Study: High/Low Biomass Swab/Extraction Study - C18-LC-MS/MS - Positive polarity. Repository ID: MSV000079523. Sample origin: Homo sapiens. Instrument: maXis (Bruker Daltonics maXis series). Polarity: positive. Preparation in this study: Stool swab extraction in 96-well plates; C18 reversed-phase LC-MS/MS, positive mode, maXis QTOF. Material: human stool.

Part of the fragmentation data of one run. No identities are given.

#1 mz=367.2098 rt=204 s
MZ	height
367.2101	1.00
365.1911	0.22
349.1911	0.22
365.1340	0.18
185.0772	0.14
183.0990	0.13
273.0987	0.13
351.1857	0.13
333.2066	0.12
125.0944	0.12
280.1785	0.10
162.0649	0.09
326.1087	0.09
185.1006	0.09
211.0536	0.09
226.0981	0.09
123.0812	0.09
283.0879	0.09
357.1075	0.09
139.0782	0.09
160.9910	0.09
165.0941	0.09

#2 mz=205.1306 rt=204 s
MZ	height
205.1300	1.00
105.0314	0.20
172.0993	0.19
193.0806	0.16
202.0844	0.16
131.0907	0.14
159.0619	0.13
184.0769	0.13
164.0502	0.13
106.9912	0.13
147.1138	0.13
113.0509	0.12
162.0725	0.12
178.1206	0.12
101.0644	0.12
152.0596	0.12
83.0478	0.11
143.0381	0.11
125.1010	0.11
182.0459	0.11
183.0560	0.11
165.0244	0.11

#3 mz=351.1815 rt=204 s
MZ	height
351.1822	1.00
230.0738	0.27
197.0121	0.27
247.0884	0.24
87.0484	0.24
333.1914	0.23
177.0906	0.19
230.0967	0.17
324.1012	0.17
101.0584	0.16
248.0926	0.16
334.1848	0.16
336.1516	0.16
153.0541	0.16
209.1228	0.16
215.0263	0.15
121.0362	0.15
133.0993	0.15
225.0827	0.15
244.0834	0.15
315.0383	0.15
211.1008	0.15

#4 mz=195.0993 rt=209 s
MZ	height
195.0999	1.00
181.0439	0.18
95.0542	0.18
147.1217	0.17
165.0574	0.15
178.9978	0.14
152.9531	0.14
160.0764	0.14
164.0620	0.14
151.0730	0.12
184.0497	0.12
137.0945	0.12
170.9728	0.11
171.9609	0.11
129.0182	0.11
184.0767	0.11
176.0706	0.10
149.9534	0.10
109.9563	0.10
153.1278	0.09
136.0722	0.09
185.0626	0.09

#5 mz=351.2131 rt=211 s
MZ	height
351.2138	1.00
333.2038	0.12
247.0965	0.11
235.0938	0.10
253.9898	0.10
221.0999	0.09
334.2097	0.09
195.0663	0.09
203.0831	0.09
129.0205	0.08
161.1018	0.08
107.0548	0.08
335.1881	0.08
94.0644	0.08
335.6630	0.08
219.0681	0.08
97.0691	0.07
319.1412	0.07
160.9832	0.07
190.0480	0.07
295.0414	0.07
317.1270	0.07

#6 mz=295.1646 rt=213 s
MZ	height
277.1597	1.00
211.0774	0.88
279.1385	0.81
179.0005	0.79
183.0988	0.57
192.0859	0.55
85.0665	0.53
189.1291	0.52
240.8912	0.49
107.0836	0.49
147.1160	0.49
111.0837	0.48
213.0859	0.48
220.1082	0.47
241.1597	0.47
285.0692	0.46
151.0733	0.46
165.0958	0.46
253.1202	0.46
258.8204	0.46
293.1711	0.44
153.0515	0.43

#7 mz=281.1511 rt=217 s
MZ	height
265.1813	1.00
265.1396	0.80
137.0607	0.77
181.1244	0.76
197.1631	0.72
147.0800	0.68
255.0602	0.63
149.0244	0.59
213.1181	0.57
219.1449	0.55
258.0696	0.55
269.0529	0.55
241.0829	0.54
273.1218	0.54
97.0653	0.54
214.0944	0.53
240.0621	0.52
263.1576	0.52
183.1019	0.51
236.0987	0.50
261.1075	0.49
223.1267	0.48

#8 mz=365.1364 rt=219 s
MZ	height
365.1361	1.00
363.2197	0.41
215.1461	0.21
363.1838	0.20
331.1828	0.19
349.2084	0.19
233.9440	0.18
343.1025	0.17
141.0218	0.17
204.1588	0.16
325.1404	0.16
356.2181	0.16
294.1394	0.15
339.8694	0.15
153.0912	0.15
226.1279	0.15
215.8349	0.15
107.0962	0.15
133.0880	0.15
162.0145	0.14
229.0737	0.14
344.0607	0.14

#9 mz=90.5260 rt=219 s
MZ	height
88.0238	1.00
90.5241	0.58
88.0400	0.55
79.0189	0.28
88.5238	0.27
79.4301	0.12

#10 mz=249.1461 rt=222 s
MZ	height
249.1425	1.00
129.0499	0.23
215.0203	0.21
91.0557	0.18
95.0834	0.16
226.0770	0.15
81.8797	0.15
195.0275	0.15
161.1322	0.14
132.9341	0.14
125.0965	0.14
173.0604	0.14
202.1013	0.14
207.0911	0.14
229.1154	0.13
222.0890	0.13
220.0965	0.12
179.0884	0.12
183.9662	0.12
162.1002	0.11
203.1286	0.11
207.1071	0.11

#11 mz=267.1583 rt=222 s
MZ	height
267.1551	1.00
227.1095	0.58
121.1040	0.36
187.0668	0.36
113.1016	0.33
188.1289	0.33
150.0655	0.32
145.0471	0.31
238.1202	0.31
203.1399	0.31
149.0654	0.31
183.1004	0.30
155.1841	0.30
136.0676	0.29
172.0966	0.29
183.0747	0.28
95.0845	0.27
203.1116	0.27
240.0620	0.27
242.1581	0.27
256.1216	0.27
195.0914	0.27

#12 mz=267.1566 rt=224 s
MZ	height
267.1570	1.00
249.1539	0.28
248.1287	0.26
251.1675	0.24
250.1874	0.24
251.0813	0.23
247.2744	0.22
81.0739	0.21
172.0993	0.21
207.1036	0.20
256.1154	0.20
209.0912	0.20
235.1098	0.20
139.0735	0.19
200.0827	0.19
227.1186	0.19
147.0679	0.19
157.0971	0.19
175.1092	0.19
207.0807	0.19
141.0875	0.18
174.0453	0.18

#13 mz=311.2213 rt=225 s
MZ	height
275.2014	1.00
167.1435	0.68
151.1139	0.65
238.1684	0.61
292.2141	0.59
139.1171	0.57
293.2165	0.57
309.1688	0.57
264.1221	0.56
223.1319	0.54
291.2014	0.54
306.9570	0.52
149.0202	0.50
97.0595	0.49
185.8454	0.48
255.0825	0.48
135.1001	0.47
191.0363	0.47
231.1062	0.47
263.1730	0.47
191.1132	0.46
209.1230	0.45

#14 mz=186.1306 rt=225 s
MZ	height
181.1252	1.00
163.1169	0.99
169.1259	0.57
121.0997	0.51
186.1315	0.51
145.1032	0.50
143.9988	0.40
101.0585	0.39
145.1228	0.38
151.1172	0.36
163.0003	0.36
128.0717	0.35
141.1254	0.35
164.1150	0.35
144.0863	0.34
127.0937	0.33
167.1050	0.31
123.1190	0.31
166.0708	0.31
121.0603	0.30
133.0970	0.30
163.9357	0.30

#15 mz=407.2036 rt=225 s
MZ	height
407.2059	1.00
251.1255	0.29
389.1964	0.22
225.1604	0.13
328.1658	0.13
173.1024	0.12
251.1562	0.12
177.1092	0.12
392.2181	0.12
137.1227	0.12
207.0943	0.12
390.2518	0.12
287.1165	0.11
94.1127	0.11
167.0638	0.11
242.1027	0.11
367.1906	0.11
391.2198	0.11
324.1014	0.11
114.0976	0.10
320.1370	0.10
389.1686	0.10

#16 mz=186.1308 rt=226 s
MZ	height
163.1159	1.00
186.1304	0.65
181.1279	0.47
164.1127	0.45
95.0854	0.38
127.0966	0.35
144.0433	0.32
103.9429	0.30
163.0879	0.28
162.0093	0.27
99.0624	0.27
149.0955	0.27
119.9451	0.27
133.1043	0.26
115.0565	0.25
121.0669	0.25
144.0696	0.25
180.0103	0.25
136.0353	0.24
174.0856	0.24
109.1003	0.23
169.1156	0.23

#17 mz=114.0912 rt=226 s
MZ	height
114.0916	1.00
107.9145	0.09

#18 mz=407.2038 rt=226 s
MZ	height
407.2042	1.00
293.1682	0.30
254.1054	0.28
105.0709	0.28
263.0794	0.27
149.0542	0.27
405.2342	0.24
389.1935	0.23
79.0566	0.21
294.1466	0.21
405.1887	0.20
391.2422	0.20
204.1189	0.19
299.1424	0.18
123.1195	0.18
175.1014	0.18
248.1382	0.18
168.1113	0.17
323.8473	0.17
221.1391	0.17
309.1658	0.17
371.1902	0.17

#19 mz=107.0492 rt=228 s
MZ	height
107.0497	1.00
105.0118	0.15
79.0530	0.11
80.0532	0.08
88.9545	0.06

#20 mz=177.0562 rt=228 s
MZ	height
107.0482	1.00
163.0053	0.46
158.0706	0.34
177.0558	0.30
95.0272	0.30
168.9863	0.28
123.0107	0.27
166.0682	0.24
82.9772	0.23
143.9956	0.23
160.9986	0.23
142.0222	0.22
108.0530	0.22
89.9644	0.21
115.0233	0.21
151.9984	0.20
156.0573	0.20
131.0862	0.19
108.0778	0.18
141.9559	0.18
166.0938	0.08
145.0568	0.05

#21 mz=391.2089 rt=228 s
MZ	height
391.2082	1.00
227.1296	0.21
389.1460	0.21
373.1928	0.20
389.1965	0.20
97.0986	0.18
389.2481	0.18
233.1022	0.17
339.7372	0.16
291.1631	0.16
367.3887	0.16
210.1420	0.15
299.1592	0.15
305.1622	0.15
318.8896	0.15
109.1000	0.14
227.1667	0.14
143.0690	0.14
112.0536	0.13
151.9028	0.13
306.1458	0.13
266.1421	0.13

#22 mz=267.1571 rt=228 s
MZ	height
267.1558	1.00
249.1466	0.28
198.0631	0.24
195.0716	0.21
260.1595	0.21
257.1176	0.20
197.0152	0.19
174.0637	0.19
186.1118	0.18
219.0596	0.18
121.0297	0.17
143.1060	0.17
165.0551	0.17
235.1069	0.17
185.1190	0.16
195.1082	0.15
225.0471	0.15
251.1631	0.15
99.0459	0.15
150.0608	0.15
143.0833	0.14
205.1114	0.14

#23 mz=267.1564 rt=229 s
MZ	height
267.1563	1.00
121.1019	0.25
249.1481	0.24
183.0985	0.21
186.1127	0.19
244.0949	0.19
142.0815	0.17
218.0662	0.17
119.0822	0.16
147.0873	0.16
229.1127	0.15
258.1240	0.15
205.1257	0.15
211.0942	0.14
93.0702	0.14
95.0835	0.14
119.0540	0.14
155.0852	0.14
217.0779	0.14
135.1186	0.13
187.0453	0.13
196.0564	0.13

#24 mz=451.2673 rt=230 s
MZ	height
451.2651	1.00
435.2670	0.18
233.0803	0.18
141.0940	0.16
308.1460	0.16
195.0722	0.16
147.1139	0.15
200.0885	0.15
395.2045	0.15
236.1324	0.14
348.0920	0.14
449.2480	0.14
411.1118	0.13
418.3065	0.13
287.1412	0.13
227.1278	0.12
273.1646	0.12
135.0816	0.12
207.0323	0.12
281.1379	0.12
395.7631	0.12
84.9173	0.12

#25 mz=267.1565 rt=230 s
MZ	height
267.1573	1.00
247.1231	0.20
100.1172	0.20
111.0829	0.18
223.1302	0.18
224.0786	0.18
199.0659	0.17
212.1033	0.17
104.9771	0.17
223.1718	0.17
99.0795	0.17
93.0721	0.16
196.1008	0.16
117.0514	0.16
207.0950	0.16
135.0792	0.16
172.0915	0.16
153.0713	0.16
165.1240	0.16
220.1998	0.16
199.0884	0.15
249.1449	0.15

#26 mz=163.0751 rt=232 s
MZ	height
139.9830	1.00
101.0624	0.98
160.0588	0.98
105.0336	0.71
149.0662	0.65
105.0467	0.60
147.0559	0.55
131.0520	0.53
163.0777	0.50
151.0634	0.49
106.0288	0.46
120.0430	0.46
125.9876	0.46
146.9956	0.45
121.9720	0.44
143.9967	0.43
80.9450	0.41
145.1046	0.37
140.9980	0.35
77.0017	0.25

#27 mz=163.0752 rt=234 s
MZ	height
163.0788	1.00
130.0479	0.75
118.0321	0.71
105.0317	0.66
151.0658	0.60
100.9924	0.56
152.0595	0.54
122.0554	0.53
85.0986	0.51
139.9851	0.51
135.0768	0.50
127.9613	0.49
160.0689	0.48
140.0647	0.45
136.8177	0.42
149.0613	0.42
143.9978	0.41
141.0735	0.35
135.1230	0.34
141.9510	0.27
137.0597	0.09

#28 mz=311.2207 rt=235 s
MZ	height
109.1011	1.00
311.2164	0.87
295.1937	0.80
137.0975	0.71
175.1451	0.65
275.1950	0.63
295.1272	0.63
293.1772	0.61
125.0587	0.54
209.1169	0.53
285.1085	0.51
196.0896	0.51
183.1069	0.49
295.0500	0.47
164.1148	0.47
302.0475	0.47
215.1836	0.46
165.1299	0.45
169.1240	0.45
293.2119	0.45
309.1235	0.44
255.1107	0.42

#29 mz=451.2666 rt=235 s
MZ	height
451.2657	1.00
449.2540	0.64
233.0778	0.18
337.1052	0.17
449.2035	0.17
229.0823	0.16
305.1445	0.15
192.0817	0.13
265.1446	0.13
251.0843	0.13
211.1306	0.13
407.2489	0.13
414.2171	0.13
235.1219	0.12
259.1564	0.12
218.0366	0.12
251.1757	0.12
258.0023	0.12
173.0421	0.12
255.0980	0.11
335.1856	0.11
342.0090	0.11

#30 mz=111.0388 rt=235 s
MZ	height
88.0212	1.00
99.0116	0.60
79.0158	0.46
87.0075	0.45
97.0329	0.43
87.9074	0.39

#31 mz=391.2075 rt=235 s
MZ	height
391.2057	1.00
389.2563	0.66
389.1938	0.58
355.8498	0.56
146.1002	0.51
92.0639	0.49
263.0888	0.47
275.1691	0.43
139.0734	0.43
267.1385	0.42
172.1149	0.41
177.1143	0.41
234.1504	0.41
389.6742	0.41
149.0249	0.41
239.0587	0.41
319.2018	0.41
111.0787	0.40
155.1024	0.39
285.1353	0.39
307.1785	0.39
373.1596	0.39

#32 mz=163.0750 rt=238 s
MZ	height
121.9696	1.00
131.0359	1.00
98.9883	0.91
151.0680	0.84
140.0668	0.82
160.0682	0.82
145.1006	0.79
149.0636	0.75
110.0396	0.70
163.0781	0.67
128.0489	0.64
105.0666	0.61
145.0230	0.61
105.0327	0.58
143.9929	0.55
160.9907	0.54
107.0856	0.47
149.0078	0.47
143.0878	0.45
117.0555	0.43
148.0845	0.43
149.1583	0.41

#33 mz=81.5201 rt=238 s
MZ	height
79.0166	1.00

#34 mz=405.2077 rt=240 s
MZ	height
387.2028	1.00
199.0970	0.61
125.0625	0.55
243.1232	0.53
245.1356	0.50
375.2153	0.50
272.1828	0.46
385.2205	0.44
163.1119	0.44
325.2117	0.42
169.0871	0.41
278.1123	0.41
291.1556	0.41
141.0028	0.40
249.0471	0.40
403.1631	0.40
106.9912	0.38
279.1179	0.37
189.1179	0.37
390.1967	0.37
95.0505	0.36
143.0812	0.36

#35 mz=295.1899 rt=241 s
MZ	height
277.1483	1.00
149.1328	0.88
133.1039	0.85
216.1239	0.85
217.0807	0.85
201.1624	0.80
123.0812	0.74
113.0614	0.73
127.1104	0.73
161.1045	0.73
277.1778	0.73
137.1002	0.72
153.0886	0.72
255.0906	0.72
139.0548	0.71
203.1768	0.70
227.1606	0.70
99.0775	0.69
291.1189	0.69
293.1711	0.69
110.1128	0.67
222.1009	0.67

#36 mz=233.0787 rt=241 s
MZ	height
233.0795	1.00
172.0970	0.16
211.0864	0.09
197.0224	0.06
193.0641	0.05
214.0906	0.05
155.1421	0.05
201.0908	0.05
217.1394	0.05
171.0785	0.05
159.0670	0.05
209.0596	0.05
217.1044	0.04
212.0397	0.04
215.1371	0.04
223.1333	0.04
211.1086	0.04
210.1011	0.04
220.0966	0.04
86.0953	0.04
146.1075	0.04
214.0624	0.04

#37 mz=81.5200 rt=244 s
MZ	height
79.5169	1.00
79.0530	0.82
79.0195	0.26

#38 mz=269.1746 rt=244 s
MZ	height
269.1729	1.00
121.0624	0.38
149.1361	0.36
218.1042	0.35
211.0921	0.34
177.1263	0.26
257.1026	0.26
195.1414	0.25
206.1006	0.24
209.1142	0.24
143.0951	0.23
260.1561	0.23
181.0869	0.22
191.0993	0.22
149.0916	0.22
207.1809	0.22
219.0801	0.22
211.2038	0.21
257.1441	0.21
93.0751	0.21
150.0412	0.21
208.2095	0.21

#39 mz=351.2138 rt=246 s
MZ	height
351.2135	1.00
349.1986	0.51
333.2064	0.25
333.2971	0.24
209.1190	0.23
199.0266	0.21
277.2243	0.21
330.0627	0.21
177.1355	0.21
231.1513	0.18
278.1653	0.18
213.1789	0.17
167.1095	0.17
121.1062	0.17
265.1284	0.16
282.1586	0.16
159.0970	0.16
193.1192	0.16
237.0159	0.16
114.0911	0.16
317.0422	0.16
217.9662	0.15

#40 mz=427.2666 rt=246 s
MZ	height
427.2644	1.00
123.0811	0.34
425.2128	0.34
425.2524	0.22
295.1935	0.19
329.2577	0.19
176.1182	0.18
279.0812	0.18
155.1074	0.17
111.0797	0.17
127.0726	0.17
121.1018	0.17
193.0584	0.17
99.0775	0.17
397.1471	0.17
181.1189	0.16
209.0537	0.16
232.1377	0.16
339.1435	0.16
239.1541	0.16
276.1429	0.16
228.1294	0.16

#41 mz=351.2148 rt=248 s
MZ	height
351.2122	1.00
349.2005	0.88
114.0905	0.45
333.2927	0.44
231.1273	0.33
258.0919	0.32
312.1128	0.31
253.1143	0.30
191.1434	0.30
293.1740	0.29
315.2008	0.29
209.1188	0.28
295.0434	0.28
99.0815	0.28
249.2221	0.28
105.0342	0.27
196.1065	0.27
279.1910	0.27
309.7079	0.27
343.1575	0.27
93.9835	0.26
104.0300	0.26

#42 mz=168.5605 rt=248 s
MZ	height
105.0334	1.00
157.0520	0.72
106.0380	0.25
95.0912	0.19
133.0161	0.19
166.0556	0.17
155.0480	0.15
155.0208	0.15
156.8356	0.14
115.0041	0.14
128.9913	0.14
105.0587	0.12
149.0105	0.12
159.0093	0.12
98.0256	0.12
109.0431	0.12
140.0812	0.12
114.1358	0.11
146.9933	0.11
160.0540	0.11
109.1054	0.10
141.1277	0.10

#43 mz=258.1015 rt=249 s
MZ	height
258.1020	1.00
105.0356	0.24
160.9900	0.21
164.0800	0.19
191.0613	0.12
197.0116	0.12
179.0044	0.12
163.0775	0.11
237.0468	0.10
239.1568	0.09
218.0604	0.08
244.0774	0.08
236.0286	0.07
235.1375	0.07
165.0864	0.07
167.0639	0.07
238.1071	0.07
223.1394	0.07
238.0830	0.06
133.9149	0.06
121.0669	0.06
176.0604	0.06

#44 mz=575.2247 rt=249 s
MZ	height
337.1060	1.00
261.1096	0.55
335.1797	0.23
338.1082	0.20
337.1611	0.13
262.1131	0.12
358.0803	0.09
340.0656	0.08
163.0707	0.07
456.7401	0.06
365.1356	0.06
339.1758	0.05
336.1621	0.05
290.8885	0.05
253.0575	0.05
537.3686	0.05
143.1073	0.04
327.1510	0.04
334.3609	0.04
386.2053	0.04
560.6080	0.04
339.2612	0.04

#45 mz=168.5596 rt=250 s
MZ	height
105.0324	1.00
166.0557	0.93
106.0381	0.79
151.0976	0.45
107.0879	0.44
115.0076	0.44
85.9611	0.41
81.0686	0.39
146.0234	0.39
147.0463	0.37
148.9862	0.37
151.0365	0.36
146.0618	0.35
126.0502	0.35
110.0085	0.32
116.9633	0.32
125.0946	0.32
131.9252	0.32
135.0515	0.32
147.9904	0.32
84.9594	0.31
109.0991	0.30

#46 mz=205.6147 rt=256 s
MZ	height
194.1058	1.00
185.1005	0.47
203.1121	0.33
176.0979	0.16
176.1607	0.08
185.1441	0.08
172.1086	0.08
160.0893	0.07
167.0899	0.07
163.1074	0.07
193.0799	0.06
177.0590	0.05
181.1111	0.05
123.0328	0.05
186.0452	0.05
170.0944	0.05
195.0689	0.05
145.0968	0.05
150.0639	0.05
133.0526	0.05
140.0672	0.05
177.0987	0.05

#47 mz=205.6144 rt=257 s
MZ	height
194.1060	1.00
203.1114	0.48
185.1000	0.26
176.0929	0.18
134.0507	0.11
167.0893	0.10
99.0823	0.10
123.1158	0.09
170.0985	0.08
137.0751	0.08
158.0881	0.08
195.0492	0.08
93.0702	0.07
194.2157	0.07
197.0421	0.07
124.0493	0.07
147.0536	0.07
148.0558	0.07
96.0397	0.07
194.1652	0.07
194.7708	0.06
202.0280	0.06

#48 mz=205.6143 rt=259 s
MZ	height
185.1016	1.00
194.1073	0.90
203.1140	0.78
204.0658	0.32
176.0943	0.26
186.1057	0.26
145.0664	0.23
195.1152	0.18
187.0317	0.17
160.0792	0.16
140.0789	0.16
105.0285	0.15
167.0916	0.15
173.0815	0.15
121.0603	0.15
195.0525	0.15
90.0210	0.14
85.0639	0.14
163.1044	0.14
112.9939	0.14
199.0380	0.14
178.9988	0.14

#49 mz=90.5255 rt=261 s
MZ	height
79.0199	1.00
88.5236	0.80
88.0227	0.68
90.5271	0.58
78.8551	0.38
79.6569	0.31
88.2022	0.23
88.7033	0.18
79.0512	0.12

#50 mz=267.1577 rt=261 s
MZ	height
267.1564	1.00
247.0867	0.20
137.1388	0.16
199.1387	0.16
248.1003	0.16
227.0726	0.15
259.1436	0.15
196.0923	0.14
227.2203	0.14
167.0045	0.14
203.1143	0.14
207.1006	0.14
258.1651	0.14
189.0161	0.14
258.0917	0.14
159.0668	0.13
257.2619	0.13
243.1398	0.13
263.0984	0.13
123.0811	0.13
185.1045	0.13
213.1062	0.13

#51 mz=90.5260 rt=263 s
MZ	height
88.0216	1.00
79.0161	0.71
87.9634	0.34
85.5192	0.29

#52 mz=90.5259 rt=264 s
MZ	height
88.0214	1.00
79.0171	0.62
90.5282	0.42
88.0622	0.11
88.8288	0.11
88.1406	0.09
88.5405	0.09

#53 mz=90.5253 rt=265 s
MZ	height
79.0169	1.00
88.0216	0.55
89.0219	0.53
87.0055	0.52
87.9801	0.40
80.0175	0.27

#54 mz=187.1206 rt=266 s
MZ	height
187.1216	1.00
115.0551	0.68
101.0603	0.52
123.0825	0.52
155.0464	0.51
179.1974	0.50
165.0728	0.48
145.0154	0.45
146.0376	0.42
147.9467	0.41
169.0817	0.41
155.1073	0.40
169.0429	0.40
145.0590	0.39
106.9623	0.38
156.1042	0.36
173.1074	0.36
105.0320	0.36
151.1072	0.34
151.0706	0.33
146.1145	0.22
115.1063	0.21

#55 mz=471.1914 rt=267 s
MZ	height
471.1888	1.00
261.1094	0.62
227.0585	0.60
301.0966	0.38
245.0698	0.31
233.0769	0.29
263.0774	0.28
432.1712	0.27
469.2353	0.24
357.1349	0.23
469.2780	0.18
110.8546	0.17
262.1144	0.16
310.1311	0.16
442.2690	0.16
455.2350	0.16
300.1225	0.15
320.1361	0.15
362.1217	0.15
133.0992	0.14
141.0688	0.14
188.0829	0.14

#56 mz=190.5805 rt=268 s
MZ	height
188.0785	1.00
170.0674	0.70
119.0488	0.62
107.0519	0.44
179.0735	0.39
130.0839	0.35
189.0782	0.28
161.0621	0.24
180.0716	0.21
181.1591	0.19
144.9610	0.19
150.9675	0.18
167.9742	0.18
106.0841	0.18
87.0539	0.17
162.0067	0.17
86.0625	0.16
105.0321	0.16
131.0884	0.16
167.9978	0.16
149.9536	0.16
88.0735	0.15

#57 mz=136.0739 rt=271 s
MZ	height
136.0729	1.00
128.0198	0.28
109.1053	0.24
130.0184	0.20
81.0685	0.19
107.0796	0.17

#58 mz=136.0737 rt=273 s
MZ	height
136.0749	1.00
123.5381	0.26
126.5573	0.17
98.8599	0.08
113.0698	0.05

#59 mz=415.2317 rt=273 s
MZ	height
415.2375	1.00
137.0620	0.94
369.1994	0.87
211.0650	0.80
263.1307	0.69
385.1796	0.69
364.0500	0.60
399.2377	0.55
242.1148	0.54
249.0822	0.53
363.6859	0.53
97.0985	0.52
181.0480	0.52
284.1056	0.51
329.0700	0.51
333.1762	0.51
229.0715	0.50
235.2103	0.50
384.2068	0.50
227.1424	0.50
378.2597	0.50
406.6970	0.50

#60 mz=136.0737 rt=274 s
MZ	height
136.0726	1.00
115.9996	0.11

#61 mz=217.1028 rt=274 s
MZ	height
217.1025	1.00
105.0341	0.44
203.0973	0.33
111.0807	0.32
194.1219	0.31
157.0670	0.28
101.8714	0.27
176.1010	0.27
170.1018	0.26
178.9978	0.26
144.0693	0.25
184.0605	0.24
171.0652	0.24
205.1054	0.23
185.0977	0.23
195.0079	0.23
160.9879	0.22
215.1077	0.22
159.0993	0.21
198.0096	0.21
204.0618	0.21
186.1053	0.20

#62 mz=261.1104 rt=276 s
MZ	height
261.1142	1.00
171.0705	0.15
237.1107	0.15
88.0771	0.13
230.1234	0.13
137.0294	0.12
200.1750	0.12
145.0870	0.12
207.1005	0.12
259.0988	0.12
162.0445	0.11
232.1257	0.11
248.1243	0.11
165.1878	0.11
215.0174	0.10
216.0185	0.10
239.1294	0.10
203.1370	0.09
233.1232	0.09
222.0415	0.09
187.1402	0.09
205.0856	0.09

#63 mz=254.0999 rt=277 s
MZ	height
254.1033	1.00
172.0958	0.57
209.1534	0.47
214.0884	0.47
214.1262	0.44
87.0502	0.38
234.1169	0.38
244.0956	0.38
118.0343	0.37
163.0734	0.37
189.0408	0.37
235.2073	0.37
239.1233	0.37
173.0970	0.36
150.0728	0.35
199.0630	0.35
128.9912	0.35
149.1293	0.35
178.0469	0.35
195.1830	0.35
237.0495	0.34
131.0815	0.33
